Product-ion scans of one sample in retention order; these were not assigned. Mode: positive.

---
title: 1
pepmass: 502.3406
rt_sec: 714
mass: [102.061,111.116,115.963,133.083,135.091,177.134,184.881,201.013,203.059,221.133,241.950,252.728,257.838,314.974,333.187,359.713,399.266,413.292,456.727,499.390,500.396,502.340]
RelativeIntensity: [0.06,0.05,0.05,0.07,0.06,0.05,0.06,0.05,0.06,0.05,0.05,0.05,0.06,0.05,0.11,0.05,0.08,0.06,0.06,0.25,0.11,1.00]

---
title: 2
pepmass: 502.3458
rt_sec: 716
mass: [121.100,133.085,155.101,200.922,207.014,213.223,217.887,221.940,250.105,273.170,331.169,331.202,331.233,331.269,333.187,334.184,399.271,463.947,499.355,499.393,500.389,502.345]
RelativeIntensity: [0.07,0.08,0.08,0.09,0.09,0.08,0.07,0.07,0.08,0.08,0.09,0.12,0.08,0.09,0.22,0.11,0.12,0.08,0.14,0.30,0.38,1.00]

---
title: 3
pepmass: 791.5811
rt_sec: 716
mass: [109.102,178.063,184.011,184.073,184.886,185.075,213.221,215.140,239.146,285.094,341.313,502.991,605.547,606.549,622.211,716.421,718.657,734.975,763.467,788.621,789.618,791.583]
RelativeIntensity: [0.02,0.02,0.02,0.44,0.03,0.07,0.02,0.02,0.02,0.02,0.02,0.02,0.11,0.05,0.02,0.02,0.02,0.02,0.02,0.04,0.04,1.00]

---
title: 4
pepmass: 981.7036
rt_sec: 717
mass: [130.103,133.081,165.048,173.132,183.114,206.052,213.218,214.092,214.223,241.078,241.112,265.166,266.991,292.002,301.271,448.468,511.290,536.954,609.907,652.027,743.883,981.702]
RelativeIntensity: [0.03,0.03,0.03,0.03,0.02,0.04,0.02,0.02,0.03,0.03,0.03,0.02,0.03,0.03,0.03,0.03,0.03,0.03,0.03,0.02,0.03,1.00]

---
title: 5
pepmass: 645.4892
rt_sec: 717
mass: [129.046,156.999,169.022,173.995,184.889,236.944,236.981,297.133,302.253,339.072,344.953,357.958,362.217,444.436,453.225,454.212,466.061,482.296,488.994,580.899,641.024,645.490]
RelativeIntensity: [0.01,0.01,0.01,0.01,0.01,0.01,0.01,0.01,0.01,0.01,0.01,0.01,0.01,0.01,0.01,0.01,0.01,0.01,0.01,0.01,0.01,1.00]

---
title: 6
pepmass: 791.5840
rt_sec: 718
mass: [95.085,110.107,130.066,143.009,166.071,168.993,169.953,184.072,185.078,213.087,249.254,265.249,322.204,421.279,603.526,605.549,606.549,607.551,788.613,789.616,790.042,791.584]
RelativeIntensity: [0.01,0.01,0.01,0.01,0.01,0.01,0.01,0.19,0.02,0.01,0.01,0.01,0.01,0.01,0.02,0.07,0.02,0.01,0.01,0.01,0.01,1.00]

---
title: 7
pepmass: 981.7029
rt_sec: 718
mass: [108.085,114.142,117.093,120.078,169.205,187.149,302.274,305.879,367.188,425.718,455.237,466.335,504.316,609.897,613.279,803.677,839.443,951.802,971.830,977.745,978.735,981.704]
RelativeIntensity: [0.03,0.02,0.03,0.04,0.03,0.03,0.03,0.03,0.03,0.03,0.02,0.02,0.04,0.03,0.02,0.02,0.02,0.04,0.03,0.04,0.02,1.00]

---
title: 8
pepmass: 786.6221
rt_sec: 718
mass: [131.104,133.091,169.195,177.113,184.073,185.076,213.220,257.246,302.272,403.344,605.548,786.612]
RelativeIntensity: [0.05,0.05,0.06,0.05,1.00,0.10,0.05,0.13,0.04,0.04,0.08,0.06]

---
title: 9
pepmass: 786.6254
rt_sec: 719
mass: [124.999,133.087,169.195,177.112,184.073,185.075,186.075,213.220,257.246,403.336]
RelativeIntensity: [0.05,0.06,0.05,0.07,1.00,0.08,0.04,0.04,0.19,0.05]

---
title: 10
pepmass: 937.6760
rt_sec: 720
mass: [56.053,137.089,159.092,169.195,177.115,199.182,233.172,256.174,258.249,259.260,277.122,303.987,351.265,380.142,420.268,469.315,499.307,622.032,649.330,807.457,834.326,937.681]
RelativeIntensity: [0.03,0.02,0.02,0.04,0.02,0.02,0.03,0.02,0.02,0.02,0.03,0.03,0.03,0.02,0.02,0.02,0.02,0.02,0.02,0.02,0.02,1.00]

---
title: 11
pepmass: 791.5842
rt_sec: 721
mass: [129.102,184.073,185.076,257.258,265.247,339.292,341.308,477.689,605.553,606.554,618.360,788.612,791.583]
RelativeIntensity: [0.01,0.09,0.01,0.01,0.01,0.01,0.01,0.01,0.02,0.01,0.01,0.01,1.00]

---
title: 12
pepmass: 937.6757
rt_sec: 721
mass: [144.064,175.133,209.133,284.825,318.171,331.135,337.211,357.932,363.925,377.870,392.223,466.262,493.395,498.193,579.525,630.265,685.525,694.516,809.560,933.566,934.501,937.676]
RelativeIntensity: [0.02,0.02,0.02,0.02,0.02,0.02,0.02,0.02,0.02,0.02,0.02,0.02,0.02,0.02,0.02,0.02,0.02,0.02,0.02,0.02,0.02,1.00]

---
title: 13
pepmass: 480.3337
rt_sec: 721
mass: [89.058,102.066,116.074,133.087,175.130,178.119,182.982,184.113,205.006,213.223,273.169,287.984,289.157,338.007,338.179,385.278,389.304,419.263,420.700,476.165,477.291,480.333]
RelativeIntensity: [0.10,0.24,0.10,0.17,0.11,0.11,0.10,0.11,0.11,0.12,0.14,0.10,0.13,0.14,0.10,0.11,0.11,0.12,0.11,0.10,0.17,1.00]

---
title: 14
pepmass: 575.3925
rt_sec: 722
mass: [97.102,133.083,176.069,177.109,178.148,210.123,232.920,240.057,289.156,297.020,375.201,383.058,385.257,387.740,429.281,491.121,502.835,553.552,572.379,573.036,573.443,575.391]
RelativeIntensity: [0.08,0.07,0.07,0.09,0.06,0.06,0.06,0.07,0.10,0.07,0.06,0.07,0.07,0.07,0.07,0.06,0.07,0.06,0.06,0.10,0.08,1.00]

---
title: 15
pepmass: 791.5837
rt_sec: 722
mass: [125.004,155.011,184.072,185.076,186.077,261.097,298.127,342.311,352.275,605.552,606.553,606.657,761.338,787.624,789.623,791.584]
RelativeIntensity: [0.01,0.01,0.10,0.02,0.01,0.01,0.01,0.01,0.01,0.02,0.01,0.01,0.01,0.01,0.01,1.00]

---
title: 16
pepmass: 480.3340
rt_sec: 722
mass: [104.105,154.180,193.146,199.123,212.018,222.156,251.024,282.933,283.006,289.169,304.143,331.198,333.999,370.293,385.259,385.883,386.270,389.251,397.326,445.271,478.732,480.333]
RelativeIntensity: [0.08,0.08,0.09,0.08,0.09,0.08,0.08,0.07,0.09,0.07,0.07,0.08,0.08,0.08,0.08,0.09,0.09,0.07,0.08,0.08,0.07,1.00]

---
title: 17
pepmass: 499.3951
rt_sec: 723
mass: [119.061,170.114,187.106,206.971,273.162,277.009,314.170,332.990,338.998,346.420,371.252,377.214,377.287,415.259,427.356,431.760,458.368,469.939,470.866,471.337,497.284,499.395]
RelativeIntensity: [0.02,0.02,0.02,0.02,0.02,0.02,0.02,0.02,0.02,0.02,0.02,0.03,0.02,0.02,0.02,0.02,0.02,0.02,0.02,0.02,0.04,1.00]

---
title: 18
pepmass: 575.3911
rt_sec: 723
mass: [157.101,177.119,237.180,247.206,255.160,269.270,289.159,294.705,305.153,333.191,359.208,376.195,378.219,413.018,421.243,444.315,453.911,466.022,471.881,508.015,572.018,575.394]
RelativeIntensity: [0.06,0.06,0.06,0.07,0.06,0.06,0.08,0.07,0.07,0.09,0.06,0.07,0.07,0.06,0.06,0.06,0.07,0.06,0.06,0.06,0.06,1.00]

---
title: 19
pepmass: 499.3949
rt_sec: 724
mass: [136.064,161.063,174.086,177.111,184.073,199.104,201.091,242.964,273.173,283.790,283.917,312.984,327.921,333.188,345.651,356.013,375.721,390.120,441.218,477.272,497.279,499.396]
RelativeIntensity: [0.02,0.02,0.02,0.02,0.03,0.02,0.02,0.02,0.03,0.02,0.02,0.02,0.02,0.03,0.02,0.02,0.02,0.02,0.02,0.02,0.05,1.00]

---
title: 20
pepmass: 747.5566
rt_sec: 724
mass: [129.091,147.861,152.082,184.074,204.090,274.228,314.974,338.183,374.747,413.171,424.144,450.791,470.323,504.763,565.604,589.850,605.549,606.547,608.391,649.792,690.348,747.557]
RelativeIntensity: [0.02,0.02,0.02,0.23,0.02,0.02,0.02,0.03,0.02,0.02,0.02,0.02,0.02,0.02,0.02,0.02,0.04,0.04,0.02,0.02,0.02,1.00]

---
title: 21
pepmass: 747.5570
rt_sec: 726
mass: [95.083,104.052,118.098,184.072,253.097,268.168,301.271,370.208,389.194,425.280,426.078,482.335,492.203,582.750,598.547,605.556,617.349,659.051,735.961,744.589,745.572,747.557]
RelativeIntensity: [0.01,0.01,0.01,0.09,0.01,0.01,0.01,0.01,0.01,0.01,0.01,0.01,0.01,0.01,0.01,0.02,0.01,0.01,0.01,0.01,0.01,1.00]

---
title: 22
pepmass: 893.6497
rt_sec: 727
mass: [135.102,213.165,240.128,257.250,258.257,290.049,324.900,358.161,397.112,456.154,490.247,516.983,519.258,519.317,521.282,548.271,568.709,579.114,814.589,854.484,872.991,893.651]
RelativeIntensity: [0.01,0.01,0.03,0.02,0.01,0.01,0.01,0.02,0.02,0.01,0.01,0.01,0.03,0.02,0.02,0.01,0.01,0.01,0.02,0.01,0.01,1.00]

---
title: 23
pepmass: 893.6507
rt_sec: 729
mass: [117.088,118.100,129.102,131.127,133.084,155.112,170.197,175.133,214.227,231.167,301.269,344.178,379.285,416.183,567.756,607.332,615.782,782.606,802.325,875.124,889.700,893.651]
RelativeIntensity: [0.01,0.01,0.01,0.01,0.01,0.01,0.01,0.01,0.01,0.01,0.02,0.01,0.01,0.01,0.01,0.01,0.01,0.01,0.01,0.01,0.01,1.00]

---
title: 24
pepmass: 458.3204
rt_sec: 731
mass: [115.967,118.087,130.932,133.928,158.993,165.025,167.009,170.998,174.990,184.165,191.025,233.002,285.094,316.231,332.240,341.204,358.150,367.216,381.251,414.194,456.324,458.318]
RelativeIntensity: [0.36,0.27,0.27,0.29,0.28,0.33,0.31,0.26,0.32,0.27,0.27,0.31,0.26,0.28,0.29,0.29,0.29,0.26,0.28,0.43,0.29,1.00]

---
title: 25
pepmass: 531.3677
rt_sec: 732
mass: [141.164,144.076,162.907,190.188,193.160,197.226,265.169,289.168,301.277,307.149,333.189,363.176,385.257,399.264,401.254,419.221,421.243,447.291,489.284,522.689,528.787,531.367]
RelativeIntensity: [0.04,0.04,0.04,0.03,0.04,0.04,0.04,0.07,0.03,0.04,0.10,0.05,0.05,0.06,0.04,0.05,0.04,0.05,0.03,0.04,0.05,1.00]

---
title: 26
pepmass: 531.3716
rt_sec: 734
mass: [110.075,123.119,133.091,157.101,161.014,166.093,177.112,221.149,257.243,307.110,333.192,358.138,363.172,389.213,389.268,399.273,419.240,451.665,473.367,487.327,505.339,531.372]
RelativeIntensity: [0.05,0.04,0.05,0.04,0.04,0.05,0.05,0.06,0.04,0.04,0.12,0.06,0.04,0.07,0.07,0.06,0.06,0.04,0.04,0.09,0.07,1.00]

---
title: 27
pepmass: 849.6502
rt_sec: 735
mass: [106.911,125.872,162.909,177.096,184.073,202.127,205.100,227.117,287.294,292.170,301.281,485.112,504.365,519.275,520.274,530.120,545.493,583.325,663.655,816.003,847.718,849.649]
RelativeIntensity: [0.01,0.01,0.01,0.01,0.01,0.01,0.01,0.01,0.01,0.01,0.01,0.01,0.01,0.02,0.01,0.01,0.01,0.01,0.01,0.01,0.01,1.00]

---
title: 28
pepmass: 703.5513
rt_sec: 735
mass: [141.002,176.121,184.082,188.018,198.042,202.026,202.905,224.055,281.125,313.286,338.199,339.206,374.342,554.537,622.036,644.031,648.285,683.699,687.081,700.007,701.016,703.551]
RelativeIntensity: [0.01,0.01,0.02,0.01,0.01,0.01,0.01,0.01,0.01,0.02,0.04,0.01,0.01,0.01,0.01,0.01,0.01,0.01,0.01,0.01,0.01,1.00]

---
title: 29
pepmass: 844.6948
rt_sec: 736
mass: [109.109,113.135,117.094,161.125,169.200,175.134,177.119,178.121,184.081,213.226,257.255,258.260,301.279,340.162,345.303,367.281,403.350,404.350,519.272,520.283,661.624,844.691]
RelativeIntensity: [0.26,0.31,0.56,0.24,0.21,0.37,0.42,0.27,0.19,0.22,1.00,0.22,0.36,0.24,0.56,0.23,0.47,0.21,0.19,0.26,0.26,0.77]

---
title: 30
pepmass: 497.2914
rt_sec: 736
mass: [99.119,115.972,117.094,162.912,209.980,265.901,268.935,289.171,304.010,306.959,313.281,324.236,325.939,334.201,347.211,369.695,378.236,379.033,441.225,442.231,474.348,497.292]
RelativeIntensity: [0.16,0.14,0.14,0.15,0.14,0.16,0.14,0.41,0.14,0.14,0.14,0.14,0.14,0.16,0.19,0.16,0.14,0.14,0.41,0.19,0.16,1.00]

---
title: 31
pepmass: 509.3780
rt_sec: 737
mass: [111.128,133.092,177.116,194.958,213.239,226.885,242.031,249.912,274.949,289.175,297.006,313.199,331.218,333.205,341.320,366.053,369.079,371.251,377.229,421.038,447.308,509.377]
RelativeIntensity: [0.05,0.12,0.06,0.06,0.04,0.04,0.05,0.04,0.04,0.07,0.05,0.05,0.05,0.05,0.04,0.06,0.04,0.05,0.05,0.05,0.05,1.00]

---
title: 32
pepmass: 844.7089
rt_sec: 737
mass: [113.139,127.155,131.113,169.204,175.141,177.121,184.897,197.234,213.228,219.167,257.258,258.263,285.293,301.284,339.311,403.357,404.357,421.367,519.278,659.625,661.641,844.715]
RelativeIntensity: [0.18,0.20,0.13,0.31,0.35,0.56,0.12,0.18,0.15,0.14,1.00,0.32,0.22,0.18,0.14,0.28,0.18,0.13,0.21,0.15,0.24,0.22]

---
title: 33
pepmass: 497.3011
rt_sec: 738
mass: [131.090,133.091,157.022,161.156,177.118,184.079,193.017,213.233,243.850,269.070,273.182,287.171,289.174,310.990,345.204,346.211,371.251,391.223,399.291,441.238,442.812,497.300]
RelativeIntensity: [0.10,0.11,0.10,0.10,0.11,0.17,0.11,0.10,0.10,0.10,0.10,0.09,0.28,0.08,0.10,0.09,0.09,0.12,0.12,0.33,0.10,1.00]

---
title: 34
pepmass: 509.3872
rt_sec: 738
mass: [120.088,162.071,164.946,192.924,197.007,227.971,240.184,253.221,263.257,270.979,274.090,289.179,290.182,315.182,329.325,331.225,397.391,461.775,476.334,492.358,505.361,509.386]
RelativeIntensity: [0.05,0.05,0.04,0.05,0.05,0.05,0.05,0.05,0.05,0.05,0.05,0.11,0.08,0.07,0.05,0.04,0.06,0.05,0.05,0.05,0.13,1.00]

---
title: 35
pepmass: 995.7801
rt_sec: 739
mass: [111.126,177.123,191.134,217.095,301.294,315.202,323.203,329.267,420.968,537.971,553.218,556.819,574.663,587.553,712.275,806.644,875.074,884.922,952.556,966.379,993.114,995.782]
RelativeIntensity: [0.02,0.02,0.02,0.04,0.02,0.02,0.02,0.02,0.02,0.02,0.02,0.02,0.02,0.02,0.02,0.02,0.02,0.02,0.02,0.02,0.03,1.00]

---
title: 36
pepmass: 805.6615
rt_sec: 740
mass: [113.140,133.098,135.087,135.985,146.994,184.086,185.095,211.135,274.115,300.903,330.330,341.199,349.845,439.269,480.568,498.325,519.297,617.559,640.677,663.233,749.585,805.661]
RelativeIntensity: [0.02,0.02,0.02,0.03,0.03,0.12,0.02,0.02,0.02,0.02,0.03,0.03,0.02,0.02,0.02,0.02,0.04,0.02,0.02,0.03,0.03,1.00]

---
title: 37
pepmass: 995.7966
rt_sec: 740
mass: [129.104,129.119,169.210,204.104,212.159,213.237,214.243,221.135,222.159,223.108,329.331,390.944,447.271,454.230,507.365,512.181,512.370,531.181,576.550,615.436,657.200,995.796]
RelativeIntensity: [0.02,0.02,0.02,0.02,0.03,0.04,0.02,0.02,0.02,0.02,0.02,0.02,0.02,0.02,0.02,0.02,0.02,0.02,0.02,0.02,0.02,1.00]

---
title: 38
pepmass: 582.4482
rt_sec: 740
mass: [99.122,133.098,144.092,177.138,303.914,313.226,326.239,329.265,333.218,339.043,375.246,377.246,378.242,389.276,399.304,428.340,430.316,430.345,502.376,536.403,558.061,582.447]
RelativeIntensity: [0.05,0.11,0.07,0.06,0.05,0.06,0.06,0.06,0.06,0.06,0.07,0.08,0.08,0.08,0.06,0.07,0.06,0.10,0.05,0.05,0.11,1.00]

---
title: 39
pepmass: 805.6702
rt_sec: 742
mass: [125.151,159.130,169.208,177.133,184.088,191.149,292.269,329.348,470.300,484.476,509.252,537.035,624.118,625.585,713.190,722.366,722.483,749.580,780.647,799.325,803.247,805.672]
RelativeIntensity: [0.01,0.01,0.01,0.01,0.04,0.01,0.01,0.01,0.01,0.01,0.01,0.01,0.01,0.01,0.01,0.01,0.01,0.01,0.01,0.01,0.01,1.00]

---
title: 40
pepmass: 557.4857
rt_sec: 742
mass: [141.179,189.843,200.051,227.074,255.945,277.160,295.165,299.088,333.214,335.014,344.360,390.269,432.385,448.921,497.318,519.312,519.677,540.324,546.747,554.438,555.563,557.487]
RelativeIntensity: [0.03,0.02,0.03,0.03,0.03,0.03,0.02,0.02,0.03,0.02,0.03,0.03,0.02,0.03,0.04,0.03,0.03,0.03,0.02,0.04,0.03,1.00]

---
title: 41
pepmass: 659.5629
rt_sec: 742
mass: [117.097,127.125,155.114,167.050,179.038,187.025,195.083,226.060,269.157,272.956,294.240,379.118,434.922,451.342,458.341,520.320,531.415,534.244,534.660,632.874,656.507,659.563]
RelativeIntensity: [0.03,0.03,0.04,0.03,0.04,0.04,0.03,0.03,0.03,0.03,0.04,0.04,0.04,0.04,0.04,0.04,0.04,0.04,0.03,0.05,0.05,1.00]

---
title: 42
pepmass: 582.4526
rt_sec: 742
mass: [118.095,136.093,174.038,213.242,221.164,251.115,278.943,291.994,316.259,327.198,331.203,333.212,334.254,377.244,401.322,405.282,412.040,443.324,490.476,497.317,579.427,582.451]
RelativeIntensity: [0.05,0.06,0.04,0.04,0.06,0.04,0.05,0.04,0.04,0.05,0.04,0.12,0.05,0.10,0.05,0.05,0.05,0.06,0.04,0.05,0.04,1.00]

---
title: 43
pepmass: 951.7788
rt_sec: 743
mass: [120.089,131.115,158.017,176.098,176.145,177.139,184.087,227.131,250.200,257.269,270.205,282.324,329.280,451.334,466.416,468.527,506.302,887.034,889.624,931.793,947.820,951.778]
RelativeIntensity: [0.02,0.02,0.02,0.02,0.02,0.01,0.02,0.02,0.02,0.03,0.02,0.01,0.02,0.02,0.01,0.02,0.02,0.01,0.02,0.02,0.02,1.00]

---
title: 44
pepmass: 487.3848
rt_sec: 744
mass: [135.118,162.945,165.210,173.989,214.138,215.087,220.946,237.729,239.082,240.153,284.834,309.218,331.263,347.252,377.251,381.243,384.736,386.098,401.339,404.743,420.751,487.387]
RelativeIntensity: [0.10,0.12,0.11,0.13,0.11,0.10,0.11,0.12,0.13,0.13,0.10,0.13,0.13,0.10,0.23,0.16,0.16,0.14,0.11,0.11,0.11,1.00]

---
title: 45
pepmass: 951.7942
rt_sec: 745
mass: [117.103,133.097,170.218,175.157,177.131,184.089,213.246,228.115,272.193,273.243,301.304,302.358,306.012,306.047,342.807,415.153,467.802,661.588,696.819,940.080,948.852,951.794]
RelativeIntensity: [0.01,0.01,0.01,0.02,0.01,0.01,0.01,0.01,0.01,0.02,0.02,0.02,0.01,0.02,0.01,0.01,0.01,0.01,0.01,0.01,0.01,1.00]

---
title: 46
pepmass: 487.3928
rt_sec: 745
mass: [114.147,124.090,133.099,146.110,152.005,155.002,162.985,177.006,189.023,191.007,207.028,210.209,215.908,238.027,249.167,257.277,299.097,324.247,337.955,381.287,447.334,487.393]
RelativeIntensity: [0.10,0.10,0.07,0.15,0.09,0.09,0.10,0.08,0.08,0.09,0.07,0.09,0.08,0.10,0.09,0.17,0.10,0.09,0.08,0.10,0.21,1.00]

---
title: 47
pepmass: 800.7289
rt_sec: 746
mass: [81.076,117.105,127.162,149.115,169.214,175.149,184.033,184.092,213.243,214.242,233.218,257.278,279.208,285.311,301.305,302.308,359.351,461.352,513.784,555.352,797.681,800.721]
RelativeIntensity: [0.18,0.32,0.40,0.21,0.68,0.25,0.19,1.00,0.32,0.28,0.22,0.21,0.19,0.36,0.58,0.20,0.46,0.18,0.19,0.18,0.19,0.31]

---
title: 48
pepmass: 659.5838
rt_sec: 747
mass: [163.165,265.304,322.236,323.255,331.258,333.004,335.195,394.150,394.284,417.974,419.267,422.097,458.291,541.131,549.398,566.087,599.100,600.882,604.977,656.535,657.041,659.584]
RelativeIntensity: [0.02,0.02,0.03,0.02,0.02,0.02,0.02,0.02,0.02,0.02,0.02,0.03,0.02,0.02,0.02,0.02,0.02,0.02,0.02,0.02,0.02,1.00]

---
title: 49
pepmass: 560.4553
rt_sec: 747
mass: [102.080,117.110,133.103,157.119,163.035,178.137,188.119,189.025,190.142,289.193,310.252,332.218,333.229,339.258,340.233,371.279,389.251,535.113,557.503,558.507,558.727,560.456]
RelativeIntensity: [0.03,0.04,0.03,0.04,0.03,0.03,0.03,0.03,0.03,0.07,0.04,0.03,0.04,0.03,0.04,0.04,0.03,0.04,0.27,0.14,0.03,1.00]

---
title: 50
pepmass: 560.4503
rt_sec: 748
mass: [133.099,135.043,146.106,146.996,153.017,155.122,161.005,166.115,234.937,250.205,255.185,259.106,289.195,290.191,301.351,333.226,367.089,389.288,447.345,557.495,558.502,560.447]
RelativeIntensity: [0.04,0.04,0.05,0.04,0.07,0.06,0.04,0.04,0.04,0.05,0.06,0.05,0.05,0.05,0.06,0.14,0.06,0.06,0.06,0.24,0.30,1.00]

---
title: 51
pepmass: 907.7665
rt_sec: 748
mass: [117.110,174.160,184.092,246.930,259.275,283.050,284.052,306.012,345.106,353.211,447.096,479.298,481.878,495.319,497.334,543.571,627.604,684.462,789.934,903.623,905.680,907.769]
RelativeIntensity: [0.02,0.02,0.01,0.03,0.02,0.03,0.02,0.05,0.02,0.02,0.02,0.02,0.02,0.02,0.02,0.02,0.02,0.01,0.01,0.02,0.01,1.00]

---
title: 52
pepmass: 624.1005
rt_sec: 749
mass: [478.041,540.064,558.077,622.098]
RelativeIntensity: [0.06,0.12,0.04,1.00]

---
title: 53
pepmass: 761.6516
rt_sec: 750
mass: [184.090,185.094,761.646]
RelativeIntensity: [1.00,0.09,0.46]

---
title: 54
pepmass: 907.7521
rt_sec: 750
mass: [104.114,117.100,143.916,242.269,257.266,265.272,283.042,306.007,340.067,463.191,465.221,512.095,560.511,628.340,665.124,737.456,745.950,759.256,780.574,847.259,862.504,907.754]
RelativeIntensity: [0.01,0.01,0.01,0.01,0.01,0.01,0.03,0.06,0.01,0.01,0.01,0.01,0.01,0.01,0.01,0.01,0.01,0.01,0.01,0.01,0.01,1.00]

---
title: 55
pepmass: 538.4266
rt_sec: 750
mass: [152.119,177.129,189.021,226.854,233.130,266.890,278.092,290.193,325.003,331.252,333.219,385.290,399.880,441.255,480.850,497.324,498.323,505.380,513.432,532.432,536.370,538.426]
RelativeIntensity: [0.05,0.05,0.05,0.05,0.06,0.07,0.06,0.06,0.07,0.07,0.06,0.05,0.06,0.07,0.05,0.11,0.08,0.09,0.07,0.11,0.06,1.00]

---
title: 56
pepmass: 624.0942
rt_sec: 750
mass: [478.035,540.056,622.088]
RelativeIntensity: [0.05,0.13,1.00]

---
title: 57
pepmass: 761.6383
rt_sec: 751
mass: [184.088,185.091,761.635]
RelativeIntensity: [1.00,0.07,0.51]

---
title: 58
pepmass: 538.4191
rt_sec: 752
mass: [133.095,134.100,138.135,161.136,177.128,199.038,202.888,215.140,215.199,226.898,257.209,258.209,258.276,289.182,289.209,329.327,333.210,491.321,497.320,498.324,505.377,538.417]
RelativeIntensity: [0.06,0.05,0.04,0.04,0.05,0.04,0.04,0.04,0.04,0.04,0.04,0.04,0.04,0.14,0.04,0.04,0.04,0.04,0.10,0.08,0.05,1.00]

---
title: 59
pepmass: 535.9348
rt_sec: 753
mass: [170.209,184.909,213.053,265.178,286.730,331.227,335.681,363.194,363.973,371.264,375.963,378.256,399.306,433.265,455.108,455.265,463.252,497.311,498.311,505.367,508.054,512.779]
RelativeIntensity: [0.26,0.26,0.33,0.57,0.29,0.28,0.32,0.38,0.26,0.35,0.31,0.42,0.63,0.27,0.32,0.26,0.32,1.00,0.36,0.49,0.35,0.29]

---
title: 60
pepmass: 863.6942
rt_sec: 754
mass: [102.103,155.110,159.101,176.148,184.086,208.015,227.098,242.277,318.131,363.228,397.375,403.089,484.241,503.376,504.237,519.024,543.526,603.580,605.578,611.277,861.490,863.695]
RelativeIntensity: [0.02,0.02,0.02,0.02,0.05,0.02,0.02,0.02,0.02,0.02,0.02,0.02,0.02,0.02,0.02,0.02,0.03,0.02,0.03,0.02,0.02,1.00]

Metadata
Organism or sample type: Homo sapiens
Instrument: maXis
Material: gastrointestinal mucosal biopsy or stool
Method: aqueous extract, maXis
Data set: Human dataset
